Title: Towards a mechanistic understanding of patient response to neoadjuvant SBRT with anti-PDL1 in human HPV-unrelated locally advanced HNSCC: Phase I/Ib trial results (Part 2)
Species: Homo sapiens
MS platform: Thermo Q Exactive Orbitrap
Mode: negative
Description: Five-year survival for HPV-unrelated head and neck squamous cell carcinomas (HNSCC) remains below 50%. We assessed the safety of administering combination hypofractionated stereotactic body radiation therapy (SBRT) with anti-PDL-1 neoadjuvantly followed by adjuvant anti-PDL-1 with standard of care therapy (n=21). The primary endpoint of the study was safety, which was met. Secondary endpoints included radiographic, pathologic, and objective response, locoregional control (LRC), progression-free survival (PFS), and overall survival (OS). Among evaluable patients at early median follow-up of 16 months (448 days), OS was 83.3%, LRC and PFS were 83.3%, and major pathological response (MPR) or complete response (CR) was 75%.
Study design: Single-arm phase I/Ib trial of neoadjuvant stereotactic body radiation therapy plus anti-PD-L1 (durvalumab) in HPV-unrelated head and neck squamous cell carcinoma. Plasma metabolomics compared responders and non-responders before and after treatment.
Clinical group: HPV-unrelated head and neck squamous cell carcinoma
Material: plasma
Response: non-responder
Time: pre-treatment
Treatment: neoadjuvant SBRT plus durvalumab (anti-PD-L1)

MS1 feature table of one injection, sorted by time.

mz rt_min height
141.019 0.05 5.7e3
124.954 0.05 5.0e3
149.060 0.05 4.5e3
102.987 0.06 8.2e3
96.027 0.06 6.6e3
161.937 0.06 5.8e3
129.018 0.06 5.8e3
117.003 0.06 5.2e3
196.921 0.07 6.3e3
207.105 0.07 5.5e3
68.994 0.07 5.2e3
142.040 0.07 4.9e3
135.038 0.07 4.5e3
186.887 0.09 4.5e3
116.042 0.11 4.4e3
121.014 0.12 5.0e3
88.039 0.12 6.3e3
226.965 0.14 8.3e3
183.897 0.14 6.0e3
143.035 0.14 5.0e3
117.044 0.14 4.5e3
313.826 0.15 6.1e3
153.066 0.15 5.6e3
121.941 0.15 5.5e3
203.092 0.15 5.4e3
95.979 0.15 5.1e3
90.922 0.15 4.9e3
97.028 0.15 4.8e3
131.983 0.17 8.4e3
126.943 0.17 5.1e3
165.930 0.17 4.8e3
185.154 0.17 4.8e3
148.949 0.18 1.6e4
334.902 0.18 6.4e3
142.040 0.18 5.2e3
256.822 0.18 4.6e3
230.881 0.18 4.3e3
159.978 0.19 2.4e4
106.003 0.19 6.0e3
121.014 0.20 6.5e3
181.838 0.20 5.2e3
133.014 0.21 7.3e3
163.025 0.21 5.7e3
100.014 0.21 5.3e3
166.025 0.21 4.8e3
176.951 0.22 1.1e4
173.056 0.22 6.3e3
336.902 0.22 4.6e3
124.003 0.22 4.4e3
126.935 0.22 3.9e3
91.029 0.22 1.3e5
304.914 0.22 2.2e4
92.928 0.22 1.7e4
288.936 0.22 8.9e3
323.884 0.22 7.8e3
180.939 0.22 6.8e3
150.946 0.22 6.7e3
196.905 0.22 6.5e3
97.028 0.22 6.4e3
289.937 0.22 6.0e3
295.889 0.22 5.8e3
161.947 0.22 4.6e3
203.947 0.22 4.5e3
91.029 0.25 1.5e5
276.919 0.25 9.4e3
175.950 0.25 6.1e3
183.102 0.25 6.0e3
120.953 0.25 5.1e3
87.027 0.25 4.9e3
130.965 0.26 7.2e3
92.928 0.27 1.9e4
191.945 0.27 8.8e3
197.903 0.27 5.9e3
246.886 0.27 5.6e3
234.975 0.27 5.3e3
147.055 0.27 5.2e3
126.943 0.27 4.9e3
260.941 0.27 4.8e3
193.854 0.27 4.3e3
261.914 0.28 9.0e3
318.929 0.28 9.0e3
155.960 0.28 7.6e3
158.126 0.28 7.5e3
260.916 0.28 6.9e3
130.050 0.28 6.8e3
167.833 0.28 6.6e3
112.026 0.28 5.3e3
88.039 0.28 4.8e3
148.964 0.28 4.7e3
108.044 0.28 4.7e3
121.941 0.28 4.4e3
217.952 0.28 7.6e3
154.897 0.28 7.3e3
133.998 0.28 5.6e3
285.942 0.28 4.2e3
141.019 0.29 7.2e3
117.019 0.29 7.0e3
106.016 0.29 4.7e3
91.029 0.33 1.3e5
221.957 0.33 6.8e3
